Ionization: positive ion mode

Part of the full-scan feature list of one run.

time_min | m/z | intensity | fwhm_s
7.10 | 407.339 | 6.9e3 | 4
7.10 | 424.362 | 6.3e3 | 4
7.10 | 214.917 | 5.1e3 | 7
7.10 | 762.585 | 5.0e3 | 9
7.11 | 110.008 | 5.5e3 | 8
7.11 | 385.290 | 1.1e4 | 4
7.11 | 142.978 | 7.3e3 | 8
7.11 | 363.312 | 6.9e3 | 3
7.12 | 441.297 | 3.0e4 | 3
7.12 | 273.646 | 1.6e4 | 3
7.12 | 503.245 | 9.6e3 | 4
7.13 | 367.320 | 2.2e4 | 4
7.13 | 490.328 | 1.9e4 | 3
7.13 | 508.568 | 1.4e4 | 3
7.13 | 445.793 | 1.2e4 | 3
7.13 | 475.281 | 1.1e4 | 7
7.13 | 531.320 | 1.0e4 | 5
7.13 | 84.960 | 7.5e3 | 8
7.13 | 556.350 | 8.0e3 | 2
7.13 | 437.782 | 6.6e3 | 3
7.13 | 489.359 | 5.3e3 | 6
7.14 | 556.357 | 7.8e3 | 3
7.14 | 425.266 | 3.5e4 | 3
7.14 | 403.285 | 2.9e4 | 3
7.14 | 238.222 | 7.9e3 | 3
7.14 | 221.120 | 7.0e3 | 4
7.14 | 334.205 | 5.3e3 | 4
7.14 | 293.177 | 5.2e3 | 3
7.15 | 458.802 | 2.9e4 | 3
7.15 | 550.810 | 2.9e4 | 3
7.15 | 219.210 | 2.0e4 | 3
7.15 | 351.251 | 1.9e4 | 3
7.15 | 588.342 | 1.9e4 | 6
7.15 | 348.242 | 1.8e4 | 3
7.15 | 572.613 | 1.5e4 | 3
7.15 | 513.293 | 1.4e4 | 5
7.15 | 550.930 | 1.3e4 | 2
7.15 | 397.244 | 7.0e3 | 4
7.15 | 255.232 | 7.0e3 | 3
7.15 | 204.625 | 6.9e3 | 3
7.15 | 430.209 | 6.7e3 | 3
7.15 | 295.680 | 6.3e3 | 5
7.15 | 657.343 | 6.3e3 | 5
7.15 | 651.326 | 6.0e3 | 4
7.15 | 450.812 | 5.6e3 | 3
7.15 | 367.211 | 5.3e3 | 3
7.15 | 634.337 | 2.1e4 | 3
7.15 | 569.359 | 1.1e4 | 3
7.15 | 286.681 | 1.0e4 | 4
7.15 | 303.662 | 9.6e3 | 3
7.15 | 193.117 | 5.6e3 | 4
7.16 | 185.114 | 5.0e3 | 8
7.17 | 488.359 | 1.9e4 | 3
7.17 | 125.986 | 3.8e4 | 8
7.17 | 361.234 | 9.1e3 | 6
7.17 | 627.533 | 6.9e3 | 7
7.18 | 225.911 | 5.9e3 | 8
7.19 | 669.422 | 5.4e3 | 9
7.19 | 197.172 | 1.6e4 | 14
7.19 | 537.339 | 1.0e4 | 17
7.19 | 357.146 | 7.0e3 | 3
7.19 | 234.040 | 5.5e3 | 41
7.19 | 416.773 | 4.9e3 | 3
7.20 | 359.151 | 2.5e4 | 3
7.20 | 727.562 | 1.7e4 | 3
7.20 | 325.200 | 1.5e4 | 3
7.20 | 347.195 | 1.4e4 | 2
7.20 | 285.221 | 4.1e4 | 3
7.21 | 267.210 | 1.3e4 | 3
7.21 | 388.391 | 8.1e3 | 3
7.21 | 422.731 | 5.6e3 | 3
7.21 | 752.521 | 5.6e3 | 9
7.21 | 567.272 | 6.1e3 | 6
7.22 | 735.415 | 1.6e4 | 3
7.22 | 253.652 | 1.6e4 | 5
7.22 | 470.543 | 1.3e4 | 2
7.22 | 265.166 | 1.1e4 | 2
7.22 | 756.551 | 1.0e4 | 8
7.22 | 586.423 | 1.0e4 | 3
7.22 | 463.257 | 7.6e3 | 4
7.22 | 785.584 | 6.6e3 | 14
7.22 | 300.289 | 6.5e3 | 3
7.22 | 488.538 | 4.2e4 | 3
7.22 | 969.594 | 3.9e4 | 3
7.22 | 468.000 | 3.3e4 | 3
7.22 | 466.942 | 2.8e4 | 2
7.22 | 392.292 | 2.7e4 | 3
7.22 | 486.306 | 2.5e4 | 3
7.22 | 469.112 | 2.3e4 | 3
7.22 | 477.315 | 2.1e4 | 3
7.22 | 484.251 | 1.5e4 | 5
7.22 | 762.589 | 1.4e4 | 16
7.22 | 450.332 | 1.3e4 | 3
7.22 | 953.620 | 1.2e4 | 3
7.22 | 423.286 | 1.1e4 | 3
7.22 | 478.326 | 1.1e4 | 13
7.22 | 987.567 | 1.0e4 | 3
7.22 | 975.609 | 9.5e3 | 3
7.22 | 716.594 | 9.5e3 | 3
7.22 | 502.260 | 9.5e3 | 5
